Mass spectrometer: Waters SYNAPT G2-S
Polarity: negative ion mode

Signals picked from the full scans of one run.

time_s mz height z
33 272.958 2.3e5 1
33 158.978 5.8e4 1
33 114.988 1.4e4 1
35 164.935 3.5e4 -
37 307.149 8.2e3 -
38 195.051 6.1e4 -
38 124.007 2.5e4 -
39 135.030 5.4e3 -
40 149.045 1.3e5 -
40 179.056 5.9e4 1
40 161.045 1.0e4 -
40 131.035 8.9e3 -
40 155.046 7.4e3 1
41 377.083 1.8e5 1
41 133.014 5.4e4 -
41 439.082 4.3e4 -
41 341.107 4.1e4 1
41 115.003 2.7e4 -
41 154.998 1.5e4 1
41 701.184 8.4e3 1
41 601.130 7.8e3 -
42 539.134 1.9e4 1
42 209.030 5.4e3 -
43 166.018 2.8e5 1
43 196.028 3.5e4 -
43 271.990 2.3e4 -
43 145.014 2.3e4 -
43 351.096 7.7e3 -
44 224.023 2.3e4 -
44 101.024 1.4e4 -
47 191.020 2.2e6 1
47 111.009 1.1e6 1
47 254.981 2.5e5 1
47 173.009 8.6e4 1
47 175.025 4.3e4 1
47 405.026 1.6e4 1
47 130.999 1.1e4 1
47 420.999 9.1e3 1
47 383.044 6.4e3 1
49 129.019 6.6e4 1
49 467.088 2.5e4 1
50 147.030 5.8e4 1
50 217.035 2.5e4 1
50 199.024 1.4e4 -
50 155.035 1.2e4 -
50 428.041 8.1e3 -
51 243.061 9.0e4 1
51 153.030 4.0e4 -
51 257.113 1.1e4 1
51 424.046 8.4e3 1
51 183.041 5.8e3 -
52 245.077 6.9e3 -
53 167.021 2.2e5 -
53 177.040 1.8e4 -
53 124.015 1.2e4 -
53 323.027 6.7e3 -
54 203.997 4.2e4 1
54 351.055 1.1e4 1
54 369.101 6.4e3 1
54 287.040 6.1e3 -
54 204.051 5.4e3 -
54 128.035 5.3e3 -
55 293.032 4.0e4 1
55 249.007 3.0e4 -
55 238.039 8.8e3 -
55 343.076 7.7e3 -
55 205.035 6.4e3 -
57 173.009 6.3e4 1
57 129.019 5.9e4 1
57 358.025 8.5e3 -
58 191.020 1.4e5 1
58 111.009 7.8e4 -
58 204.981 2.9e4 1
60 611.037 5.5e3 -
61 159.030 4.2e4 1
61 157.014 3.9e4 -
61 344.038 3.5e4 1
61 175.025 2.2e4 1
61 188.056 2.0e4 1
61 115.040 1.5e4 1
61 220.976 1.3e4 -
61 128.035 5.9e3 1
62 249.007 4.1e4 1
62 455.083 1.2e4 1
63 205.035 4.1e4 1
63 359.097 1.6e4 1
63 125.024 1.5e4 1
63 285.061 9.3e3 1
63 187.024 7.0e3 1
63 524.109 6.5e3 1
64 222.992 3.2e5 1
65 260.023 1.4e5 1
65 330.082 9.6e3 1
66 147.030 2.6e4 1
66 317.050 1.4e4 -
68 269.125 1.2e5 -
68 245.114 2.5e4 1
68 174.077 1.2e4 1
68 581.167 9.0e3 1
68 117.019 7.9e3 -
68 319.065 7.2e3 1
69 481.067 1.2e4 1
70 263.022 7.0e4 1
70 303.028 4.1e4 -
70 250.058 9.5e3 -
71 524.108 1.0e4 1
72 381.011 1.0e5 1
72 192.981 3.4e4 1
72 301.055 1.3e4 1
72 267.108 8.3e3 -
72 507.132 8.1e3 -
72 402.993 6.3e3 -
73 440.080 9.5e3 -
73 359.071 6.2e3 -
74 265.119 7.4e4 1
74 244.998 1.0e4 1
75 565.076 2.1e4 1
75 173.009 1.4e4 1
75 129.019 1.1e4 -
76 279.994 2.7e5 1
76 161.045 3.5e4 1
76 218.996 2.7e4 1
76 200.002 2.0e4 -
76 188.986 6.0e3 -
76 143.035 5.5e3 -
77 324.071 3.5e4 1
77 234.008 5.5e3 -
79 258.991 9.5e3 1
80 275.022 2.9e4 -
81 328.044 1.9e4 -
81 267.072 7.2e3 -
82 204.981 1.0e6 1
82 188.002 1.3e5 1
82 125.024 8.5e4 1
82 432.949 7.6e3 -
82 448.923 5.5e3 -
84 319.066 8.7e4 1
84 234.991 2.1e4 1
85 358.076 6.2e3 1
86 215.103 9.9e4 1
86 413.106 1.5e4 1
86 173.093 1.0e4 -
87 395.026 4.8e4 1
87 182.046 3.0e4 -
87 138.056 1.5e4 -
87 263.022 8.4e3 -
87 417.008 5.9e3 -
87 432.982 5.3e3 -
88 216.087 8.5e3 1
88 174.077 6.5e3 -
90 204.981 1.3e5 -
90 194.049 1.4e4 1
90 125.024 1.3e4 1
91 463.106 9.4e4 1
91 277.001 2.5e4 1
91 329.086 1.1e4 -
92 258.991 2.8e5 1
92 230.114 3.0e4 1
92 187.108 1.1e4 -
92 187.007 1.1e4 1
92 215.002 1.0e4 1
92 280.973 8.1e3 1
92 289.055 7.9e3 1
92 296.947 7.6e3 1
93 142.051 8.5e3 -
93 203.997 5.4e3 -
94 268.049 1.5e4 -
94 205.984 6.8e3 -
95 218.996 8.2e4 1
95 220.976 9.2e3 -
96 211.037 1.5e4 -
96 246.991 1.1e4 -
96 252.054 9.3e3 -
96 315.071 7.7e3 -
96 338.089 6.2e3 -
97 202.072 7.5e4 1
97 325.106 3.4e4 -
98 283.067 6.8e4 -
98 147.066 2.0e4 -
98 336.071 1.6e4 -
98 258.006 5.4e3 -
99 131.035 1.6e4 -
99 111.009 1.4e4 1
99 205.035 1.3e4 -
99 270.108 1.1e4 -
99 264.054 1.0e4 -
99 288.119 6.6e3 -
99 253.082 6.5e3 -
99 139.040 5.6e3 -
101 215.103 8.7e4 1
101 347.096 6.5e3 -
102 301.055 9.6e5 1
102 381.011 2.7e5 1
102 603.115 9.5e4 1
102 203.002 4.6e4 -
102 204.981 3.5e4 1
102 227.997 3.2e4 -
102 331.066 2.3e4 -
102 125.024 2.0e4 -
102 549.105 1.1e4 -
